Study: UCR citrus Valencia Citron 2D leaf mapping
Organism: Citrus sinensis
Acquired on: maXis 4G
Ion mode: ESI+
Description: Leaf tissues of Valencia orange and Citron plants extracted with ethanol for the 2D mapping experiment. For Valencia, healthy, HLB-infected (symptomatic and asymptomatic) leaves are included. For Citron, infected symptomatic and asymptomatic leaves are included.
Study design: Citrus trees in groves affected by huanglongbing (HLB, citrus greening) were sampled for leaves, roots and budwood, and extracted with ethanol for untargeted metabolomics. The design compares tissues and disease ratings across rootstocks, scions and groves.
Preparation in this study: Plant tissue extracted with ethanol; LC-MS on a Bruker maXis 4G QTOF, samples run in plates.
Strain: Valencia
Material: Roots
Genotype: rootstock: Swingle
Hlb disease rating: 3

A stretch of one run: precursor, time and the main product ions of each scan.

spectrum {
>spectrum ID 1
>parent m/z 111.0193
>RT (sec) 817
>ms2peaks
'79.000': 74
'86.933': 59
'88.001': 260
'92.948': 65
'96.985': 61
'97.008': 1000
'98.006': 162
'106.014': 653
'107.013': 79
'109.018': 406
'111.019': 120
}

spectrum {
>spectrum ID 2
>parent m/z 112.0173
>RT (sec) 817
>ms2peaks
'84.944': 59
'88.004': 427
'89.000': 161
'94.065': 66
'97.009': 1000
'98.008': 259
'99.984': 43
'100.008': 98
'106.014': 623
'107.000': 75
'107.012': 52
'109.018': 109
}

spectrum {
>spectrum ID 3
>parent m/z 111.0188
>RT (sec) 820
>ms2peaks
'88.003': 381
'88.999': 85
'93.098': 45
'95.134': 99
'96.011': 85
'97.008': 1000
'98.008': 232
'100.014': 211
'101.012': 181
'102.960': 77
'106.013': 363
'106.091': 59
'109.016': 229
'111.022': 101
}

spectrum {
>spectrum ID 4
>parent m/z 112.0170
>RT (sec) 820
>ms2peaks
'87.925': 111
'88.002': 582
'88.041': 97
'89.001': 78
'95.011': 86
'97.009': 1000
'98.005': 283
'98.960': 81
'99.003': 81
'100.014': 334
'106.015': 537
'107.011': 210
'109.016': 442
'112.017': 100
}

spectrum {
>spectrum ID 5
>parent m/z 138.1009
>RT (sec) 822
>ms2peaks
'97.077': 60
'106.045': 113
'110.096': 77
'111.077': 125
'111.088': 105
'115.966': 85
'119.953': 101
'122.059': 105
'123.966': 109
'138.102': 1000
}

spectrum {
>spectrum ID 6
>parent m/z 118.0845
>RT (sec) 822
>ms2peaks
'92.948': 59
'104.936': 113
'118.086': 1000
}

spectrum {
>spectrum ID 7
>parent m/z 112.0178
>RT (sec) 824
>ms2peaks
'87.983': 110
'88.004': 351
'90.002': 85
'97.009': 1000
'98.006': 781
'99.002': 96
'101.008': 153
'104.951': 88
'106.014': 455
'107.013': 671
'109.003': 71
'109.021': 140
'110.015': 93
'112.017': 134
}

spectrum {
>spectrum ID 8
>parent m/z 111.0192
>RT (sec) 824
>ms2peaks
'78.994': 115
'88.002': 84
'89.000': 203
'96.986': 96
'97.008': 1000
'98.005': 326
'100.009': 192
'101.009': 192
'106.014': 575
'107.013': 157
'108.870': 73
'108.903': 54
'109.019': 123
}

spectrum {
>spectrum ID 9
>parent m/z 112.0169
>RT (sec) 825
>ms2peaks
'78.999': 103
'86.056': 188
'88.004': 663
'89.002': 298
'97.009': 947
'98.007': 298
'99.006': 99
'100.011': 113
'102.946': 92
'106.014': 1000
'106.975': 121
'107.010': 216
'108.925': 113
'109.020': 472
}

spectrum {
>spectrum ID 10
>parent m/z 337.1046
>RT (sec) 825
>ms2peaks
'128.954': 96
'138.050': 96
'162.909': 100
'177.049': 92
'188.908': 96
'197.977': 116
'219.162': 80
'253.137': 175
'263.085': 84
'272.006': 112
'293.876': 92
'296.868': 96
'335.209': 108
'337.103': 1000
}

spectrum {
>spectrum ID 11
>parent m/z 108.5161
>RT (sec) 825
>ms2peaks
'88.004': 609
'98.950': 1000
}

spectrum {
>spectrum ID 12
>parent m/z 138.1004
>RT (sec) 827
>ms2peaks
'80.944': 80
'81.047': 74
'95.051': 74
'96.044': 89
'115.967': 62
'116.950': 71
'116.967': 80
'118.960': 86
'119.954': 43
'120.063': 58
'122.086': 135
'138.103': 1000
}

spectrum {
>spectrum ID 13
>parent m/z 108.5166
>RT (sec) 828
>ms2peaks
'108.078': 1000
}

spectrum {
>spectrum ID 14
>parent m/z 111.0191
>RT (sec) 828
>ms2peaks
'79.001': 354
'88.002': 194
'89.001': 429
'97.008': 1000
'98.008': 97
'101.012': 109
'106.014': 1000
'109.018': 480
'111.020': 297
}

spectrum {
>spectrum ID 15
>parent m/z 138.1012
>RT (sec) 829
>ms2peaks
'80.048': 59
'97.072': 64
'98.056': 81
'114.899': 53
'116.975': 59
'118.972': 50
'119.839': 64
'122.061': 98
'138.100': 1000
}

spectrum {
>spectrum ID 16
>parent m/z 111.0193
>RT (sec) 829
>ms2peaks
'78.996': 81
'87.003': 71
'88.003': 181
'89.069': 61
'93.000': 116
'96.984': 55
'97.009': 1000
'98.005': 226
'99.005': 61
'100.012': 98
'103.877': 55
'106.013': 285
'107.010': 67
'111.021': 110
}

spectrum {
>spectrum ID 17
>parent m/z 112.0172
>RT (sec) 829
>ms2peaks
'86.050': 82
'88.003': 251
'89.000': 46
'89.997': 59
'97.008': 1000
'97.992': 107
'100.008': 174
'103.948': 100
'106.013': 619
'107.010': 404
'109.016': 159
'110.016': 130
'112.018': 251
}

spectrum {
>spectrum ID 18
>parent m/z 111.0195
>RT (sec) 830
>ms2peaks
'78.999': 84
'88.004': 330
'89.003': 126
'97.009': 1000
'98.006': 133
'100.012': 109
'101.012': 86
'106.014': 343
'107.011': 139
'109.020': 103
'111.022': 130
}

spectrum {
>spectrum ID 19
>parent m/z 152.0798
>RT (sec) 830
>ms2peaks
'83.056': 185
'110.073': 472
'112.039': 171
'134.063': 144
'135.926': 123
'152.083': 1000
}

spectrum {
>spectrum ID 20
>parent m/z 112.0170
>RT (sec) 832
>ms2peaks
'78.999': 43
'88.004': 351
'89.000': 68
'91.007': 57
'97.010': 1000
'98.006': 306
'99.009': 53
'100.011': 296
'106.013': 798
'106.063': 48
'107.012': 149
'109.014': 70
'110.015': 51
'112.017': 92
}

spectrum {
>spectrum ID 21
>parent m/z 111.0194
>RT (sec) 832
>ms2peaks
'87.002': 76
'88.004': 437
'90.001': 73
'91.053': 68
'97.008': 1000
'98.005': 144
'105.995': 60
'106.014': 473
'107.008': 65
'109.019': 68
}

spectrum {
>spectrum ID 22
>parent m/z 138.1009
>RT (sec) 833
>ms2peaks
'97.073': 80
'116.978': 73
'121.075': 167
'123.054': 113
'123.075': 53
'138.100': 1000
}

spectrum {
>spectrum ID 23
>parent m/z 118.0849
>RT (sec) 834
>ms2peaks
'94.944': 71
'100.106': 133
'115.961': 181
'118.086': 1000
}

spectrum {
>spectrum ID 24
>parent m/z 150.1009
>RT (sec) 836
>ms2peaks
'80.945': 170
'83.061': 74
'90.980': 113
'110.056': 68
'110.080': 77
'110.095': 80
'123.092': 61
'128.925': 61
'150.102': 1000
}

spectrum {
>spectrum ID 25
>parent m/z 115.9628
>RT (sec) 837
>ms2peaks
'85.039': 333
'87.054': 437
'92.947': 552
'115.962': 1000
}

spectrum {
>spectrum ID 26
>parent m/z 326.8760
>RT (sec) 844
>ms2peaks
'90.975': 538
'158.963': 1000
'184.978': 92
'202.929': 64
'233.897': 171
'235.890': 122
'239.070': 77
'243.882': 118
'247.853': 69
'261.894': 148
'269.083': 71
'279.895': 146
'303.929': 92
'325.286': 73
}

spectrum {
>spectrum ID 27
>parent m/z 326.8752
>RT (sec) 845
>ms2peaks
'90.977': 1000
'115.963': 118
'158.927': 113
'158.963': 810
'203.029': 109
'210.061': 109
'239.099': 122
'268.957': 109
'279.901': 177
'281.904': 271
'284.910': 113
'285.104': 127
'286.888': 122
'297.113': 113
}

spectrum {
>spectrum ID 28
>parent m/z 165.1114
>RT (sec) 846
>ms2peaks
'83.060': 126
'102.964': 46
'109.073': 56
'116.952': 53
'119.959': 58
'123.060': 43
'124.084': 331
'125.080': 152
'128.960': 60
'135.106': 48
'137.974': 70
'145.952': 70
'151.098': 68
'165.111': 1000
}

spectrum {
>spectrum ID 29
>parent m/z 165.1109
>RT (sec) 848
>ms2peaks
'75.902': 68
'84.056': 91
'109.040': 42
'111.080': 59
'124.087': 377
'125.064': 85
'125.081': 74
'136.960': 59
'137.071': 68
'139.985': 48
'148.089': 187
'149.088': 105
'165.112': 1000
}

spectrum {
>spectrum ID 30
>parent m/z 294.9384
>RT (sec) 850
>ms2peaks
'80.934': 159
'83.083': 119
'90.975': 438
'97.100': 129
'130.131': 159
'158.926': 229
'158.964': 1000
'160.010': 124
'226.947': 905
'227.951': 119
'247.965': 169
'254.287': 229
'265.128': 134
'293.142': 149
}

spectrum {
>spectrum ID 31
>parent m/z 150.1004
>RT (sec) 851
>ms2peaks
'80.946': 347
'82.945': 146
'108.053': 122
'111.063': 69
'124.086': 76
'133.070': 94
'134.081': 101
'135.077': 101
'150.099': 1000
}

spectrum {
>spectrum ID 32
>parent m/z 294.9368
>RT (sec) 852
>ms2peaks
'80.935': 114
'85.100': 119
'90.976': 584
'96.921': 96
'158.962': 1000
'184.101': 68
'226.951': 658
'252.206': 114
'252.980': 123
'270.863': 73
'270.979': 82
'273.979': 78
'293.124': 110
'293.208': 215
}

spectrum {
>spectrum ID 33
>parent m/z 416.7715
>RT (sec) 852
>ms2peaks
'80.947': 1000
'82.942': 127
'183.059': 90
'184.884': 127
'190.892': 119
'200.859': 82
'210.906': 82
'231.931': 94
'291.963': 111
'300.811': 94
'324.865': 82
'348.850': 90
'357.957': 86
'409.989': 98
}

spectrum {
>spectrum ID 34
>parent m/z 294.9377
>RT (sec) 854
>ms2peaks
'76.055': 145
'90.976': 496
'125.132': 109
'137.062': 141
'158.964': 1000
'174.109': 78
'179.085': 82
'210.965': 113
'211.035': 78
'226.947': 238
'226.975': 176
'247.956': 86
'268.053': 86
'272.044': 94
}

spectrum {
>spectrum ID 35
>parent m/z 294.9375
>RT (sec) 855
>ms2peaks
'80.946': 177
'90.958': 99
'90.977': 211
'91.091': 103
'135.969': 99
'158.844': 103
'158.965': 1000
'160.036': 99
'166.999': 95
'198.954': 121
'226.950': 681
'236.110': 99
'254.286': 129
'265.049': 108
}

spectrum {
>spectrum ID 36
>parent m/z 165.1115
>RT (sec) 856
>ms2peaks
'80.951': 103
'83.059': 236
'107.058': 113
'123.053': 59
'124.086': 1000
'125.108': 103
'141.068': 133
'145.075': 84
'147.092': 123
'148.079': 291
'150.075': 148
'165.113': 906
}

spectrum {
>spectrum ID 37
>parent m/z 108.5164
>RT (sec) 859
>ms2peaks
'99.511': 1000
'101.238': 275
'101.301': 275
}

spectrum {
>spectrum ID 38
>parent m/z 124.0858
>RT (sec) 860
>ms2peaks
'83.060': 14
'124.086': 1000
}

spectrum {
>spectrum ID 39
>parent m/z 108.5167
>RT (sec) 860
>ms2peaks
'99.507': 1000
'108.514': 926
}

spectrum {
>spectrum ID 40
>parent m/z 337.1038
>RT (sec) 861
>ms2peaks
'82.945': 216
'107.966': 123
'158.969': 250
'164.912': 147
'168.950': 98
'183.091': 172
'198.986': 127
'241.006': 123
'248.958': 108
'256.111': 137
'270.866': 132
'309.321': 103
'335.146': 103
'337.103': 1000
}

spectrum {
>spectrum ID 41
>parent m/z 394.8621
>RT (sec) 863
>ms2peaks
'80.946': 120
'90.974': 286
'132.983': 75
'140.067': 71
'140.958': 75
'158.962': 377
'168.070': 123
'226.951': 1000
'261.145': 94
'310.915': 65
'326.878': 107
'334.932': 68
'343.054': 62
'393.207': 195
}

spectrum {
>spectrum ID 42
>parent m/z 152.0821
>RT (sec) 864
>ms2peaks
'111.091': 79
'112.086': 109
'124.067': 124
'134.067': 134
'137.097': 124
'152.083': 1000
}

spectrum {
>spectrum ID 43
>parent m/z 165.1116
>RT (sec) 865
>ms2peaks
'80.946': 131
'107.065': 42
'122.071': 58
'122.978': 44
'124.086': 470
'125.071': 82
'129.958': 49
'137.982': 49
'138.104': 44
'142.070': 38
'147.088': 103
'148.087': 58
'160.002': 56
'165.113': 1000
}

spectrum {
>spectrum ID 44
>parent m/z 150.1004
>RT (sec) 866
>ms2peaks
'80.945': 363
'82.941': 212
'91.048': 122
'93.064': 106
'95.061': 106
'107.965': 147
'108.057': 73
'111.052': 110
'111.088': 94
'121.075': 114
'122.082': 69
'133.076': 94
'137.091': 90
'150.101': 1000
}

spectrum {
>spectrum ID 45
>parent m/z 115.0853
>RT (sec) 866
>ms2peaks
'114.067': 96
'114.093': 183
'115.046': 106
'115.087': 1000
}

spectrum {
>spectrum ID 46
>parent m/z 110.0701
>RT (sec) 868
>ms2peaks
'78.997': 40
'88.005': 87
'97.008': 198
'101.948': 24
'106.014': 126
'110.071': 1000
}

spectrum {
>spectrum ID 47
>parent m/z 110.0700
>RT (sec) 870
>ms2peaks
'88.005': 108
'97.007': 128
'98.006': 35
'100.970': 25
'107.019': 38
'110.071': 1000
}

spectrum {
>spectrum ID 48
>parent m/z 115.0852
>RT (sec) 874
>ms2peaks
'76.038': 88
'115.086': 1000
}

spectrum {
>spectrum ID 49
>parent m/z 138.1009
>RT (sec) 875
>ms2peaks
'80.946': 13
'93.042': 25
'116.970': 19
'120.061': 20
'121.069': 29
'122.089': 36
'136.085': 15
'138.101': 1000
}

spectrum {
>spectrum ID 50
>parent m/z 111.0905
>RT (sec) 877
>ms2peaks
'78.999': 16
'88.002': 81
'92.947': 13
'93.038': 14
'96.993': 36
'97.009': 238
'98.008': 85
'100.011': 51
'101.006': 18
'106.012': 46
'107.008': 15
'109.018': 46
'111.090': 1000
}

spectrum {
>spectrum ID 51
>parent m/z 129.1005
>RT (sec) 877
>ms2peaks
'84.062': 103
'85.037': 53
'86.098': 78
'87.089': 190
'118.968': 78
'129.101': 1000
}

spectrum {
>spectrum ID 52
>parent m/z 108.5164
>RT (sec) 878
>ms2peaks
'87.003': 450
'96.009': 300
'97.011': 1000
}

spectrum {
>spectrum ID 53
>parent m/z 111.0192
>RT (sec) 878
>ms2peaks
'79.000': 50
'88.003': 300
'89.002': 81
'97.009': 1000
'98.007': 132
'100.012': 127
'106.014': 496
'107.013': 166
'109.017': 125
'111.020': 121
}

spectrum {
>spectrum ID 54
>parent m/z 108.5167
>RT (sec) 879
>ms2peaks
'80.937': 131
'87.000': 112
'88.002': 112
'90.933': 63
'91.002': 180
'95.949': 73
'96.008': 184
'97.008': 175
'98.013': 1000
'102.981': 121
}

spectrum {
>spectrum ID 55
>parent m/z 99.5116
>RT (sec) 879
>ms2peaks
'88.004': 427
'92.930': 42
'92.948': 70
'97.009': 1000
'97.977': 44
'98.008': 139
}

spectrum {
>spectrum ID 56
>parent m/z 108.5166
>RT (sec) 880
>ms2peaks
'78.000': 44
'82.060': 41
'86.003': 53
'87.002': 709
'87.024': 41
'95.008': 84
'95.036': 87
'95.979': 53
'96.008': 750
'97.009': 197
'98.013': 1000
'104.034': 46
'106.013': 105
}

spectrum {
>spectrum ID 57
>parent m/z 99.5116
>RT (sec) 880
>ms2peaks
'78.997': 64
'87.004': 162
'88.003': 295
'89.004': 53
'96.008': 128
'97.009': 1000
'98.007': 128
}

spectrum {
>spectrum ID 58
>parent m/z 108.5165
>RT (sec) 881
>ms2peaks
'76.035': 51
'79.016': 45
'86.006': 407
'86.899': 61
'87.003': 914
'88.950': 45
'95.987': 86
'96.009': 1000
'97.013': 105
'98.013': 830
'99.946': 114
'100.025': 76
'105.013': 198
'106.001': 50
}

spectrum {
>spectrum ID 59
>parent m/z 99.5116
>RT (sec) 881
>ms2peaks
'78.999': 69
'87.003': 167
'88.004': 173
'88.026': 74
'89.001': 70
'92.944': 57
'96.008': 305
'97.009': 1000
'98.006': 152
}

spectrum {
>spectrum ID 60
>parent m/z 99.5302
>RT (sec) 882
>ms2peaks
'79.016': 54
'87.003': 842
'88.003': 111
'88.022': 93
'89.002': 90
'90.947': 88
'96.009': 549
'97.009': 1000
'98.007': 286
}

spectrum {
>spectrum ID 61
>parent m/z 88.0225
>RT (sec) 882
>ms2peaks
'78.000': 622
'86.005': 1000
'88.024': 711
}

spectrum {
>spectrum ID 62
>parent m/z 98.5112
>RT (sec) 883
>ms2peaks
'79.001': 67
'86.008': 116
'87.003': 772
'88.005': 63
'90.946': 60
'96.009': 1000
'97.009': 175
}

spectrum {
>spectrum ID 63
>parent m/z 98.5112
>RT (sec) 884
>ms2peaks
'86.006': 73
'87.004': 1000
'90.946': 62
'95.011': 40
'96.008': 865
'97.010': 103
}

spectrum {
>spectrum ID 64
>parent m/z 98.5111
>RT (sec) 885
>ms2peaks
'87.004': 1000
'90.945': 74
'96.009': 735
'97.008': 93
}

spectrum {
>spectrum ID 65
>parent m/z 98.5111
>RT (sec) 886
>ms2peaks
'77.998': 75
'86.006': 49
'87.003': 1000
'90.949': 58
'95.009': 49
'96.009': 519
'97.010': 43
}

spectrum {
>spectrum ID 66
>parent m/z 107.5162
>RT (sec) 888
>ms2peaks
'74.943': 91
'86.006': 572
'86.023': 116
'87.004': 116
'95.010': 1000
'95.032': 87
'96.010': 138
'97.855': 43
'97.990': 72
'98.949': 72
'104.013': 94
'104.039': 72
}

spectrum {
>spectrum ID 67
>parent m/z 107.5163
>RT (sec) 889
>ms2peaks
'77.001': 203
'86.006': 196
'86.058': 158
'86.989': 215
'87.004': 525
'89.927': 177
'90.948': 114
'95.011': 1000
'96.013': 177
'97.011': 260
}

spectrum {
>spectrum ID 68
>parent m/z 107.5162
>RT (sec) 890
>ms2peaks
'79.017': 151
'86.005': 1000
'87.005': 129
'95.009': 559
'97.990': 140
'98.013': 172
'100.019': 177
'104.035': 59
}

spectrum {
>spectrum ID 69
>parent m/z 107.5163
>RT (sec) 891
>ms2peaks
'77.001': 346
'77.990': 444
'78.995': 346
'86.006': 1000
'87.005': 629
'88.955': 321
'95.012': 309
'95.028': 321
'97.008': 963
'102.024': 358
'104.015': 370
}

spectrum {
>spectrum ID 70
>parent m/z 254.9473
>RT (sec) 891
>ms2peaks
'158.927': 262
'168.926': 206
'169.933': 453
'183.909': 229
'203.930': 196
'212.966': 327
'213.922': 1000
'229.925': 168
'231.925': 294
'236.939': 178
'242.940': 154
'244.938': 150
'250.910': 224
'254.944': 252
}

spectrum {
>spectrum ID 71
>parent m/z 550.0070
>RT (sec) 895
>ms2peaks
'113.962': 40
'115.959': 140
'133.967': 109
'151.981': 58
'247.936': 66
'319.930': 51
'526.504': 44
'526.992': 1000
'527.489': 118
'527.997': 111
'538.499': 80
'539.501': 42
}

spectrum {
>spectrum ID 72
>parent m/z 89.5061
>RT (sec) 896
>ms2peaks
'77.999': 40
'86.005': 40
'87.003': 1000
}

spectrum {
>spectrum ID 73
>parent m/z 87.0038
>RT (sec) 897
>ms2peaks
'78.001': 123
'84.960': 300
'87.003': 1000
}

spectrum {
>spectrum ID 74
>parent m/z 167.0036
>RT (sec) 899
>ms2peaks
'80.945': 92
'83.940': 84
'84.959': 1000
'101.941': 120
'102.970': 295
'113.962': 143
'123.964': 124
'125.083': 155
'125.984': 88
'130.038': 108
'134.062': 76
'143.996': 215
'148.982': 139
'162.008': 80
}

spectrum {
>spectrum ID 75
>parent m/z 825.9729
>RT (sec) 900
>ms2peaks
'133.060': 114
'193.956': 89
'447.915': 98
'469.917': 133
'579.943': 108
'695.914': 104
'700.871': 114
'723.588': 98
'727.856': 95
'730.084': 95
'752.089': 104
'765.522': 108
'781.049': 95
'825.964': 1000
}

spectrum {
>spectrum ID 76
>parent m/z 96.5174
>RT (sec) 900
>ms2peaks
'78.004': 46
'86.006': 299
'87.004': 1000
'87.106': 48
'90.946': 289
'95.012': 154
}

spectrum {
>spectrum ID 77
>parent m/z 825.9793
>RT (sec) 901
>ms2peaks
'264.898': 120
'280.943': 120
'396.947': 113
'465.953': 113
'469.918': 169
'531.938': 151
'553.351': 127
'581.934': 236
'634.570': 113
'693.958': 141
'711.961': 120
'752.330': 183
'822.030': 166
'825.969': 1000
}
